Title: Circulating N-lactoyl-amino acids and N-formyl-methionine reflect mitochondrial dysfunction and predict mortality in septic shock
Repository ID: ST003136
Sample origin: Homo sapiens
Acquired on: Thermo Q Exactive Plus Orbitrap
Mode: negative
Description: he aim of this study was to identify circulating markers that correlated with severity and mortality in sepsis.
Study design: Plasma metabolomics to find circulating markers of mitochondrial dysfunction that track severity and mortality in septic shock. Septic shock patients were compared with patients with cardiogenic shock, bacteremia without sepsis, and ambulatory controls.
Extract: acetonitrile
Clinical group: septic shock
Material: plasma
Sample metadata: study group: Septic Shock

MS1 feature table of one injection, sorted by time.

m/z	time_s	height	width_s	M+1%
328.828	402	3.0e5	5	-
73.232	402	2.9e5	5	-
73.023	402	2.6e5	6	-
625.115	402	2.4e5	5	-
203.067	402	2.3e5	6	-
189.088	402	2.0e5	6	-
100.040	402	1.7e5	8	-
269.009	402	1.7e5	7	-
185.093	402	1.3e5	9	-
171.078	402	1.3e5	7	-
172.998	402	1.3e5	9	-
643.104	404	6.7e5	15	-
697.015	404	5.9e5	3	-
82.259	404	5.3e5	6	-
77.298	404	5.3e5	5	-
369.060	404	5.2e5	7	-
505.040	404	4.8e5	6	-
663.061	404	4.5e5	5	-
681.050	404	4.3e5	7	-
337.021	404	4.1e5	6	-
86.025	404	3.9e5	5	-
169.977	404	3.8e5	5	-
244.001	404	3.1e5	3	-
87.032	404	2.7e5	5	-
366.986	404	2.4e5	15	-
174.041	404	1.7e5	9	-
125.987	404	1.6e5	5	-
116.072	404	1.3e5	61	-
168.006	405	3.6e5	6	-
91.030	405	2.4e5	12	-
284.033	405	2.4e5	3	-
427.008	405	2.3e5	25	-
74.025	405	1.4e5	30	-
106.059	405	1.0e5	14	-
397.079	406	2.3e5	8	-
217.003	406	1.4e5	3	-
113.024	406	1.2e5	229	-
205.035	407	4.4e5	13	-
973.140	407	1.1e5	6	-
403.100	407	9.7e4	5	-
130.087	407	7.5e4	5	-
391.009	408	2.6e5	8	22
255.233	408	1.7e5	244	-
935.193	408	1.1e5	7	-
314.055	408	8.1e4	14	-
175.072	408	3.9e4	19	-
637.089	408	3.5e4	11	-
99.007	409	6.6e5	7	-
291.245	409	2.0e5	8	-
190.932	409	1.8e5	8	-
191.107	409	1.4e5	6	-
307.078	409	1.1e5	6	-
627.139	409	9.2e4	15	-
143.021	409	8.4e4	26	-
606.160	409	8.2e4	7	-
191.004	409	7.8e4	6	-
315.050	409	7.1e4	15	-
191.057	409	5.0e4	22	-
217.016	409	5.0e4	14	-
213.078	409	3.5e4	57	-
125.024	409	3.5e4	6	-
76.032	409	2.9e4	38	-
958.179	409	2.5e4	8	-
129.019	411	4.8e5	24	-
85.030	411	3.7e5	7	-
389.061	411	3.5e5	13	-
703.033	411	1.3e5	13	-
250.987	411	1.1e5	12	-
106.041	411	8.2e4	8	-
235.046	411	8.1e4	6	-
219.014	411	7.1e4	7	-
158.993	411	6.0e4	7	-
227.087	411	5.0e4	53	-
434.019	411	5.0e4	5	-
516.031	411	4.0e4	9	-
158.912	411	3.8e4	15	-
242.985	411	3.6e4	244	-
147.947	411	3.4e4	11	-
391.046	411	2.9e4	7	-
97.030	411	2.8e4	46	-
166.994	411	2.3e4	72	-
305.063	412	2.0e5	5	-
372.970	412	8.0e4	15	-
337.041	412	7.9e4	12	-
122.022	412	6.4e4	24	-
666.088	412	6.0e4	11	-
181.045	412	5.7e4	9	-
407.089	412	5.5e4	6	-
411.032	412	5.3e4	9	-
114.936	412	5.2e4	8	-
199.170	412	5.1e4	286	-
421.076	412	4.4e4	6	-
719.097	412	4.2e4	7	-
150.056	412	4.0e4	57	-
385.007	412	3.8e4	13	-
207.015	412	3.6e4	23	-
84.009	412	3.4e4	44	-
96.972	412	2.5e4	8	-
116.025	412	2.4e4	242	-
449.153	413	6.7e5	6	13
294.993	413	5.9e5	15	6
272.071	413	2.4e5	12	-
401.069	413	1.4e5	6	-
741.079	413	4.9e4	15	-
189.589	413	4.4e4	11	-
719.006	413	3.8e4	11	-
157.994	413	3.7e4	45	-
116.983	413	3.3e4	19	-
136.036	413	3.2e4	7	-
87.009	414	6.0e5	13	-
191.013	414	5.2e5	18	-
191.109	414	1.8e5	13	-
293.998	414	1.4e5	17	-
291.254	414	1.1e5	13	-
126.017	414	9.8e4	282	-
185.076	414	6.0e4	94	-
280.043	414	5.0e4	6	-
519.040	414	4.5e4	14	-
390.064	414	4.1e4	12	-
757.045	414	3.7e4	13	-
166.062	414	2.9e4	114	-
665.085	415	1.5e5	17	-
190.989	415	1.0e5	7	-
335.158	415	8.2e4	5	-
174.013	415	7.6e4	20	-
191.047	415	7.3e4	11	-
658.069	415	5.1e4	14	-
127.001	415	4.9e4	41	-
649.120	415	4.0e4	17	-
431.016	415	4.0e4	13	-
160.911	415	3.8e4	36	-
148.033	415	3.6e4	29	-
130.023	415	3.4e4	18	-
696.014	415	3.1e4	11	-
273.942	415	2.9e4	13	-
130.999	415	2.3e4	17	-
335.047	416	3.5e5	28	13
433.014	416	2.4e5	21	-
149.009	416	5.6e4	27	-
99.926	416	5.5e4	61	-
123.902	416	5.3e4	211	-
725.015	416	5.2e4	13	-
527.024	416	4.8e4	9	-
261.073	416	4.2e4	19	-
353.018	416	3.1e4	7	-
111.013	416	2.9e4	12	-
731.031	416	2.8e4	14	-
140.012	416	2.8e4	48	-
161.009	416	2.4e4	14	-
543.039	416	2.3e4	8	-
448.989	418	1.5e5	20	18
293.135	418	1.3e5	11	-
196.976	418	1.3e5	8	-
190.930	418	1.1e5	14	-
291.249	418	9.1e4	10	-
687.067	418	7.6e4	14	-
299.156	418	7.4e4	9	-
351.021	418	6.5e4	26	-
290.914	418	6.3e4	8	-
190.983	418	5.2e4	6	-
247.057	418	3.9e4	8	-
159.030	418	3.3e4	485	-
233.155	418	2.8e4	191	-
144.057	418	2.4e4	28	-
267.091	418	2.4e4	15	-
141.073	418	2.3e4	18	-
143.916	419	1.4e5	55	-
360.105	419	6.7e4	5	-
368.985	419	3.8e4	22	-
473.008	419	3.7e4	19	-
335.036	419	3.3e4	16	-
357.029	420	1.6e5	52	17
515.018	420	5.6e4	23	-
166.015	420	4.2e4	37	-
207.051	420	3.1e4	33	-
785.043	420	2.8e4	6	-
680.051	420	2.6e4	13	-
555.010	420	2.5e4	5	-
807.022	420	2.3e4	8	-
530.993	420	2.2e4	11	-
342.000	421	6.0e5	20	-
103.040	421	3.3e5	5	-
100.986	421	1.8e5	18	-
411.043	421	1.2e5	72	-
117.016	421	1.1e5	63	-
470.971	421	7.4e4	17	-
143.035	421	5.8e4	74	-
253.032	421	4.7e4	24	-
763.061	421	3.5e4	13	-
88.012	421	2.9e4	16	-
130.041	421	2.8e4	248	-
300.005	421	2.7e4	11	-
747.006	421	2.2e4	6	-
78.959	422	5.8e5	5	-
134.018	422	7.1e4	72	-
373.003	422	5.8e4	63	-
461.153	422	3.3e4	6	-
73.030	424	5.4e5	127	-
94.981	424	3.6e5	8	-
307.151	424	1.7e5	12	13
